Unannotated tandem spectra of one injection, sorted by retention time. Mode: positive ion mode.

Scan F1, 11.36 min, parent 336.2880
Very strong (>50%):
93.072,109.101,214.214,219.103,235.132,263.160,277.186,279.200,296.294,319.303
Strong (15-50%):
81.078,204.055,256.051,320.177

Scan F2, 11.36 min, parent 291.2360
Very strong (>50%):
93.071,109.107,119.086,135.113,149.103,172.116,222.116,222.126,235.129,248.124
Strong (15-50%):
161.127,164.142,221.124,289.183

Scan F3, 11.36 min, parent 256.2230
Very strong (>50%):
117.039,123.123,131.989,214.139,214.167
Strong (15-50%):
73.055,85.099,145.105,151.124,157.096,179.044,189.063,210.133,230.101

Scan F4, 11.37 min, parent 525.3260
Very strong (>50%):
123.085,175.910,225.228,284.281,301.148,309.176,313.136,379.243,379.288,387.236,463.324,473.192,496.179,515.312

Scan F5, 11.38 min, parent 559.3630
Very strong (>50%):
133.108,374.209
Strong (15-50%):
137.097,145.045,206.922,283.918,288.205,300.160,389.210,449.182,501.234,503.273,523.234,531.349

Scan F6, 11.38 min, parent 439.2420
Very strong (>50%):
327.144
Strong (15-50%):
181.087
Medium (4-15%):
207.066,225.076,282.135,287.175,292.141,319.215,328.154,371.175,378.196,383.207,410.063,439.236

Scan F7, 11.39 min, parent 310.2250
Very strong (>50%):
71.048,73.031,111.091,147.118,156.142,201.140,207.076,225.155,247.090,292.220,297.089
Strong (15-50%):
91.055,169.105,264.195

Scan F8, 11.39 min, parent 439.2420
Very strong (>50%):
327.142
Medium (4-15%):
181.079,211.076,225.077,253.068,281.134,328.146,382.292

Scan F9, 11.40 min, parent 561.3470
Very strong (>50%):
561.352
Strong (15-50%):
160.074,274.118
Medium (4-15%):
86.097,112.090,160.089,231.118,316.044,333.806,390.196,420.191,473.333,503.744,525.416

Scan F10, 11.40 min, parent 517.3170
Very strong (>50%):
517.318
Strong (15-50%):
229.055,236.173,260.100,265.917,296.079,315.194,354.157,377.819
Medium (4-15%):
145.122,210.149,228.137,331.152,400.898

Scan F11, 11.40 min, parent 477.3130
Very strong (>50%):
105.062,128.060,351.239
Strong (15-50%):
133.089,134.071,136.054,157.066,160.080,217.035,307.189,318.162,420.745,436.979,460.224

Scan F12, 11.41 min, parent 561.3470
Very strong (>50%):
135.123,194.194,386.193,392.791,404.297,439.046,445.308,469.323,500.181,521.321,525.334,543.372
Strong (15-50%):
227.214,465.226

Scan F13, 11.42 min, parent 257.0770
Very strong (>50%):
211.054,212.066
Strong (15-50%):
77.039,117.059,128.054,131.090,147.963,157.057,183.059,185.070,214.150,217.089,226.073,228.087

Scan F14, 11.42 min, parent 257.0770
Very strong (>50%):
211.052,212.111,230.098,255.081,255.102
Strong (15-50%):
143.897,159.120,167.084,169.109,174.986,197.134,216.077,229.090,230.119

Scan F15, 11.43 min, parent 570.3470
Very strong (>50%):
115.962,133.093,160.075,187.037,215.102,267.112,291.706,343.238,386.229,396.816,419.158,442.244,540.163,553.302

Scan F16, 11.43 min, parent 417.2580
Very strong (>50%):
129.019
Strong (15-50%):
185.079
Medium (4-15%):
105.072,111.011,139.001,185.089,203.090,321.899

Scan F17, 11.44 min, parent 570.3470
Very strong (>50%):
133.086,177.112,360.175,378.167,511.446
Strong (15-50%):
107.963,177.120,216.930,263.152,301.838,360.298,390.277,500.384,535.474

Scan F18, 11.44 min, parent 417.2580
Very strong (>50%):
129.020,185.080
Strong (15-50%):
129.012,129.029,139.001
Medium (4-15%):
101.041,111.002,112.006,130.021,147.031,377.195,386.167,387.123,400.273

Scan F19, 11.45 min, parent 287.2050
Very strong (>50%):
93.071,177.159,177.167,189.167,243.089,256.107,257.104
Strong (15-50%):
81.070,95.083,119.087,174.124,177.174,203.178,256.096

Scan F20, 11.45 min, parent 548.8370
Very strong (>50%):
89.058,95.087,313.150,359.670,467.370,520.311
Strong (15-50%):
157.091,211.088,215.076,217.074,244.172,245.066,290.219,379.777

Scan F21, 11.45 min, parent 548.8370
Very strong (>50%):
173.140,244.169,357.197,468.276,508.223,516.296
Strong (15-50%):
67.061,131.067,183.093,225.006,355.110,479.456,485.436,531.373

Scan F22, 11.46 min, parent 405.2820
Very strong (>50%):
250.180,263.177
Strong (15-50%):
358.304,405.288
Medium (4-15%):
126.138,216.110,249.127,251.183,263.189,264.185,292.166,314.130,319.199,359.314

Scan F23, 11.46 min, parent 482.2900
Very strong (>50%):
133.087,441.275,441.296,460.801
Strong (15-50%):
146.101,227.004,240.081,277.045,314.122,315.180,357.072,398.397,440.310,459.314

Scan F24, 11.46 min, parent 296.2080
Very strong (>50%):
95.085,97.101,136.082,157.095,237.081,267.205
Strong (15-50%):
99.042,117.055,182.080,195.051,214.165,253.052,255.194,281.120

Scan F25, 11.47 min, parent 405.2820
Very strong (>50%):
250.180,263.179
Strong (15-50%):
263.169
Medium (4-15%):
139.041,165.132,173.149,201.118,251.184,263.193,264.180,358.292,358.309,359.322,405.277

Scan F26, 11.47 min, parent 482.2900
Very strong (>50%):
133.086,441.311
Strong (15-50%):
89.060,151.084,178.119,226.261,271.094,337.128,441.290
Medium (4-15%):
143.075,153.093,185.048,239.166,442.314

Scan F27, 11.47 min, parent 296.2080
Very strong (>50%):
143.094,256.267
Strong (15-50%):
148.994,171.105,196.117,198.132,212.080,213.111,223.143,227.179,253.099,255.231,278.202,282.198

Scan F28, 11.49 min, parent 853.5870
Very strong (>50%):
853.588
Weak (<4%):
503.164,515.124,536.780,624.557,633.196,678.824,709.913,744.164,767.808,809.306,824.311,836.518,842.451

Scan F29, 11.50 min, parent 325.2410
Very strong (>50%):
284.293,285.300
Strong (15-50%):
123.116,144.050,207.069,215.116,253.200,257.051,266.203,285.229,285.315,286.973,287.107,308.216

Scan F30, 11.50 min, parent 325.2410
Very strong (>50%):
183.123,284.292,284.303,285.098,285.110
Strong (15-50%):
98.965,110.105,113.047,199.114,251.182,255.206,264.141,285.298,302.769

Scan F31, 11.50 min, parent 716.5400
Very strong (>50%):
89.059,133.082,133.091,177.113
Strong (15-50%):
89.067,117.091,197.221,221.147,285.275,329.323,504.307,699.513,699.549,700.517

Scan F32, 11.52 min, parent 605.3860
Very strong (>50%):
172.079,289.202,375.111,535.832,575.297
Strong (15-50%):
130.070,182.097,184.116,287.109,327.845,337.236,343.211,559.438,581.715

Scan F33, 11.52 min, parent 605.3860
Very strong (>50%):
174.098,289.139,348.051,415.160,421.016,437.210,460.256,461.990,468.238,474.887,477.103,530.213,546.586,594.055

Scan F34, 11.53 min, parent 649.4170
Very strong (>50%):
133.090,252.103,472.176,552.175,575.089,615.997,626.744
Strong (15-50%):
160.077,198.109,205.123,281.104,410.173,457.150,488.150

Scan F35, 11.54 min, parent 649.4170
Very strong (>50%):
160.074,179.113,275.133,281.080,301.113,396.163,459.211,466.770,476.134,504.215,524.567,528.196,589.246,589.298

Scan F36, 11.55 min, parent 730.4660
Very strong (>50%):
730.476
Medium (4-15%):
263.155,699.405
Weak (<4%):
117.091,130.066,216.132,221.139,587.336,608.186,685.580,689.400,699.297,700.308,701.434

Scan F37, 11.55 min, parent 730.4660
Very strong (>50%):
730.475
Weak (<4%):
89.060,219.127,233.182,257.101,257.245,315.126,442.737,473.221,484.094,536.792,566.366,571.281,586.313

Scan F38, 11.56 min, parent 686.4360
Very strong (>50%):
145.056,301.091,308.273,447.256,531.560
Strong (15-50%):
159.010,172.929,181.162,183.104,221.171,245.074,605.713,625.343,642.361

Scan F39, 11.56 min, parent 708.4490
Very strong (>50%):
708.458
Weak (<4%):
96.090,195.025,235.118,245.224,309.286,325.276,333.122,420.099,512.108,531.265,648.278,667.241,687.287

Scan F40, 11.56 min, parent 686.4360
Very strong (>50%):
96.082,221.176,301.087,336.113,340.172,343.022,367.353,584.324,626.248,668.403
Strong (15-50%):
227.203,257.053,361.812,507.183

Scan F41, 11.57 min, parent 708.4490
Very strong (>50%):
117.090,309.276,325.285,412.187,589.307,690.450
Strong (15-50%):
194.981,352.972,405.993,418.323,539.845,540.885,626.942,678.504

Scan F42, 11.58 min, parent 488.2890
Very strong (>50%):
207.074,398.089,412.341
Strong (15-50%):
123.119,188.115,262.088,297.140,366.195,371.084,440.212,447.176,448.275,448.287,461.339

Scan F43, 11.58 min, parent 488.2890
Very strong (>50%):
142.952,161.120,209.117,231.150,261.065,275.129,301.213,352.365,362.232,363.163,406.096,448.257,448.280,471.006

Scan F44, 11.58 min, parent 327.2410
Very strong (>50%):
67.054,83.086,95.084,109.106,151.150
Strong (15-50%):
109.097,133.105,201.113,204.849,209.115,213.161,215.026,239.079,284.208

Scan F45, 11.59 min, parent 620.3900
Very strong (>50%):
151.117,242.144,342.202,398.130,399.139,443.430,521.301,559.196
Strong (15-50%):
159.140,235.027,254.120,311.073,383.162,440.066

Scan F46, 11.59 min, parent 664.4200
Very strong (>50%):
121.062,295.213,330.137,371.163,452.313,504.749,505.205,511.096,523.282,542.199,557.245,562.463,602.257,602.278

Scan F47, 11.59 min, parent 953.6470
Very strong (>50%):
953.639
Weak (<4%):
601.263,625.133,673.531,713.407,735.564,761.259,807.992,847.435,870.986,892.273,892.296,896.065,938.728

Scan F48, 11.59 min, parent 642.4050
Very strong (>50%):
145.083
Strong (15-50%):
175.132,284.108,298.097,333.090,351.240,447.268,455.314,465.102,482.251,511.199,527.224,527.314,623.803

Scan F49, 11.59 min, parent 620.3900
Very strong (>50%):
331.154,389.281,528.196,529.211
Strong (15-50%):
115.083,208.178,359.258,398.128,453.211,453.413,558.286,561.402,580.199,590.310

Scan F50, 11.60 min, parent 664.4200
Very strong (>50%):
98.101,204.105,256.104,297.128,331.208,347.242,359.225,397.941,469.673,534.843,544.070,550.143,587.308
Strong (15-50%):
206.079

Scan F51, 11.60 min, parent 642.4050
Very strong (>50%):
117.089,151.075,373.144,497.143,575.412
Strong (15-50%):
146.105,257.248,265.157,294.184,317.154,371.098,412.152,448.854,539.191

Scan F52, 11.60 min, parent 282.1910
Very strong (>50%):
134.097
Strong (15-50%):
211.136
Medium (4-15%):
210.128

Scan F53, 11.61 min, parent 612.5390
Very strong (>50%):
255.233,283.264
Medium (4-15%):
256.233,284.268

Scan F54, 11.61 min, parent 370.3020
Very strong (>50%):
86.096
Strong (15-50%):
86.105,132.105,370.303
Medium (4-15%):
69.069,87.096,95.084,97.109,109.109,132.112,161.054,204.029,264.073,309.144

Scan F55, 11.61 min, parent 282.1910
Very strong (>50%):
134.097
Strong (15-50%):
211.134
Medium (4-15%):
135.098,210.127

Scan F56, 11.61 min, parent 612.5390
Very strong (>50%):
255.232,283.263
Strong (15-50%):
256.235,283.274
Medium (4-15%):
227.207,284.268,311.296,545.262

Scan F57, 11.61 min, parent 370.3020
Very strong (>50%):
86.099
Strong (15-50%):
132.101
Medium (4-15%):
119.087,133.093,135.035,181.089,201.125,248.202,256.130,312.270,335.125,353.179,354.184,370.307

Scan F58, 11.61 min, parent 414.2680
Very strong (>50%):
373.256
Strong (15-50%):
123.124,131.130,201.044,201.117,235.091,239.182,247.165,270.193,291.198,326.283,341.239,341.250,373.233

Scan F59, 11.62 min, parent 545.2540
Very strong (>50%):
353.230,361.205,425.325
Strong (15-50%):
103.069,267.162,317.199,327.160,367.250,388.243,464.255,467.273,505.237,505.991,524.837

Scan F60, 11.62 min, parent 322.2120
Very strong (>50%):
282.217,282.226
Strong (15-50%):
83.083,109.112,134.099,177.152,209.072,210.094,219.104,281.045,283.229,294.274
Medium (4-15%):
189.133,219.092

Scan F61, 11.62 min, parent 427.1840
Very strong (>50%):
173.129,240.935,241.211,254.042,266.090,346.663,347.265,368.349,386.262,387.216,387.234,409.178
Strong (15-50%):
159.033,387.170

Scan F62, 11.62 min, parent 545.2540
Very strong (>50%):
319.223,509.379,515.323
Strong (15-50%):
120.045,133.089,239.011,251.080,261.113,317.187,339.415,384.129,463.197,500.399,517.258

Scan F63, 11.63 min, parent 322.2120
Very strong (>50%):
282.217,282.228
Strong (15-50%):
107.061,161.145,163.075,165.875,209.165,235.098,236.149,265.024,281.145,294.184,295.118,322.214

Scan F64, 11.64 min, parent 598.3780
Very strong (>50%):
495.359
Strong (15-50%):
133.083,162.103,233.173,283.092,291.219,314.808,322.806,371.148,380.134,499.567,507.311,531.677,535.182

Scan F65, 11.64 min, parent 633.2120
Very strong (>50%):
540.168,541.181,571.199
Strong (15-50%):
257.098,404.182,410.108,484.662,489.194,517.961,531.259,540.199,542.175,572.200,622.607

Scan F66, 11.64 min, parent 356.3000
Very strong (>50%):
107.088,117.114,181.875,185.053,205.124,212.879,218.190,230.192,256.882,315.275
Strong (15-50%):
268.312,271.197,281.144,315.174

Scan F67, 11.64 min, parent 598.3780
Very strong (>50%):
59.050,74.094,175.137,222.958,295.168,303.195,312.871,353.163,367.105,418.192,430.200,444.325,480.118,538.279

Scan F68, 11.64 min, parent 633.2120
Very strong (>50%):
540.179,541.175
Strong (15-50%):
132.039,161.130,298.083,410.113,411.123,470.008,473.525,481.285,542.175,571.224,601.290,603.522

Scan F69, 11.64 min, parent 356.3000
Very strong (>50%):
95.093,297.247
Strong (15-50%):
135.117,166.869,179.066,216.070,227.181,228.135,241.107,255.121,255.877,315.087,339.213,339.239

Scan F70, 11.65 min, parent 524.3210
Very strong (>50%):
109.104,125.101,276.080,329.263,408.154,453.044,469.213,474.285,478.350
Strong (15-50%):
188.063,327.264,348.180,431.234,439.774

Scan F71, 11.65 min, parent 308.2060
Very strong (>50%):
81.073,126.086,179.085,186.068,290.282
Strong (15-50%):
99.989,107.046,112.074,151.073,156.890,165.094,183.113,257.165,279.157

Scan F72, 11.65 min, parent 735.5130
Very strong (>50%):
735.523
Medium (4-15%):
695.383
Weak (<4%):
149.092,506.127,512.350,525.763,548.471,595.357,649.329,654.958,655.387,688.367,693.460,695.416

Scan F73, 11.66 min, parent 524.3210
Very strong (>50%):
239.042,292.218,301.062,346.216,408.895,465.328,474.307,484.370,489.460
Strong (15-50%):
101.085,166.089,251.117,336.765,438.779

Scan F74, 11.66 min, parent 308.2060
Very strong (>50%):
95.095,98.992,109.100,182.161,186.879,207.102,263.128
Strong (15-50%):
170.931,179.064,181.080,231.168,244.281,250.974,264.127

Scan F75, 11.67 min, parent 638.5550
Very strong (>50%):
255.232,309.285
Strong (15-50%):
281.250,283.259,309.274,310.274
Medium (4-15%):
138.145,214.150,255.252,273.101,282.247,283.838,391.235,616.371

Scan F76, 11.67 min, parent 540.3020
Very strong (>50%):
393.247
Strong (15-50%):
256.270,311.296,394.255
Medium (4-15%):
171.124,217.199,222.191,231.033,289.144,370.135,370.159,379.125,479.399,509.301

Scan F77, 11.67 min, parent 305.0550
Very strong (>50%):
243.091,243.100
Strong (15-50%):
221.111,244.102,263.073,264.187
Medium (4-15%):
164.102,204.088,220.076,232.092,244.091,247.088,262.161,274.115

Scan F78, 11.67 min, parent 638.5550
Very strong (>50%):
255.230,309.281
Strong (15-50%):
255.244,256.232,281.249,283.262
Medium (4-15%):
283.274,284.271,325.169,486.973,621.413

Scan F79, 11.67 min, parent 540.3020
Very strong (>50%):
393.252
Strong (15-50%):
311.305,394.254
Medium (4-15%):
148.045,256.266,265.171,283.261,284.295,285.052,327.203,349.195,394.231,411.986,508.307

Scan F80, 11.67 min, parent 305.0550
Very strong (>50%):
243.092
Strong (15-50%):
244.093
Medium (4-15%):
135.117,199.131,216.078,218.095,218.119,242.085,244.110,246.234,259.079,274.107,290.192

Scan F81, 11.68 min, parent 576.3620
Very strong (>50%):
117.090,180.913,285.138,322.664,518.151
Strong (15-50%):
299.179,344.132,344.815,381.255,402.069,466.116,499.423,535.265,554.346

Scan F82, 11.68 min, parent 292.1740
Very strong (>50%):
208.108,220.112,220.123,221.119,245.143,250.984,292.174
Strong (15-50%):
91.056,201.050,222.135,248.151,249.155,252.071,278.182

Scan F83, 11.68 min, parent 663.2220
Very strong (>50%):
570.185,601.200,601.270
Strong (15-50%):
416.159,433.762,442.138,443.144,504.284,547.218,571.179,572.186,572.210
Medium (4-15%):
602.275,623.363

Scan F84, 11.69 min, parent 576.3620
Very strong (>50%):
137.107,335.120,489.274,525.358,544.294
Strong (15-50%):
220.935,257.116,265.156,363.960,382.146,478.010,487.377,554.858,558.363

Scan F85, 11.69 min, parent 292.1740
Very strong (>50%):
91.059,194.106,208.119,221.118,236.139,248.157,249.145
Strong (15-50%):
159.120,165.086,195.097,223.149,236.148,252.031,277.106

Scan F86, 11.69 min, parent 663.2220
Very strong (>50%):
571.194
Strong (15-50%):
219.119,339.140,442.140,456.146,495.278,499.196,570.170,570.187,601.197,601.258,601.279,617.247,633.294

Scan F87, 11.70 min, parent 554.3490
Very strong (>50%):
273.129,427.215,493.257,516.339
Strong (15-50%):
115.077,115.083,124.052,198.861,213.961,239.155,265.934,369.056,429.212,476.210

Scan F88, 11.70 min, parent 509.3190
Very strong (>50%):
234.957,339.095,371.192,396.085,509.312
Strong (15-50%):
117.057,149.064,181.111,261.148,265.174,286.170,293.207,421.298,473.289

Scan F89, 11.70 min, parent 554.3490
Very strong (>50%):
324.746,385.203,399.211
Strong (15-50%):
107.964,127.148,256.839,347.245,365.194,382.201,385.151,401.192,411.434,497.363,525.856

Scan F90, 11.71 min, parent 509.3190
Very strong (>50%):
311.178,379.246,428.229,475.318
Strong (15-50%):
119.090,137.094,175.069,196.094,256.277,291.186,362.239,372.142,450.205,468.303

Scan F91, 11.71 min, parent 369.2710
Very strong (>50%):
227.018,310.266,324.329
Strong (15-50%):
108.055,123.046,125.020,131.057,224.080,229.107,235.138,253.084,267.125,273.190,299.051

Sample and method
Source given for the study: cover crops
Preparation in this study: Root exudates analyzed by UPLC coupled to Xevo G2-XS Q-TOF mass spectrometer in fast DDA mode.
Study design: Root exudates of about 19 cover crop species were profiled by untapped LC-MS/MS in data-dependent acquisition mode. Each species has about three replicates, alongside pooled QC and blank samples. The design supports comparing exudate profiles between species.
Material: root exudate
Dataset: CoverCrop RootExudates LCMS/MS DDA
Tags: cover crops
